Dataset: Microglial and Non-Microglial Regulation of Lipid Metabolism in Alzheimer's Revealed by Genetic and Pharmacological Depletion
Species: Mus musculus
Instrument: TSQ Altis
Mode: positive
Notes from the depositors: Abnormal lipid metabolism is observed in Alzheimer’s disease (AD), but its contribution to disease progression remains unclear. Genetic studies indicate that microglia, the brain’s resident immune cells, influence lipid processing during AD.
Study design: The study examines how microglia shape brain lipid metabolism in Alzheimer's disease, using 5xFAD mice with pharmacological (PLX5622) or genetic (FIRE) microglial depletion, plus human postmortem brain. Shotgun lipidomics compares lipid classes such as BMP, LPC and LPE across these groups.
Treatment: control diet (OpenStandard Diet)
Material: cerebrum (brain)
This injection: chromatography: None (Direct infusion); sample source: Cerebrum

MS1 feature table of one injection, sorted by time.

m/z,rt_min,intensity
667.0,0.61,1.9e5
944.2,0.61,1.9e5
648.8,0.61,1.3e5
868.8,0.63,3.9e5
869.7,0.63,3.8e5
871.8,0.63,3.1e5
881.3,0.63,2.8e5
930.9,0.63,2.7e5
876.1,0.63,2.2e5
637.4,0.63,1.9e5
620.4,0.63,1.8e5
646.1,0.63,1.4e5
600.9,0.64,2.5e5
906.3,0.64,2.4e5
639.5,0.64,1.9e5
644.2,0.64,1.8e5
635.7,0.64,1.7e5
640.4,0.64,1.6e5
855.6,0.65,4.9e5
959.5,0.65,2.8e5
966.3,0.65,2.5e5
922.9,0.65,2.2e5
955.3,0.65,2.1e5
668.3,0.65,1.8e5
899.8,0.67,4.4e5
713.8,0.67,2.9e5
974.2,0.67,2.8e5
972.0,0.67,2.7e5
989.9,0.67,2.5e5
686.8,0.67,2.3e5
831.9,0.67,2.3e5
954.2,0.67,2.1e5
671.6,0.67,2.0e5
934.1,0.67,1.9e5
626.8,0.67,1.4e5
993.9,0.68,2.7e5
922.1,0.68,2.2e5
619.0,0.68,1.7e5
604.8,0.68,1.5e5
904.6,0.69,3.3e5
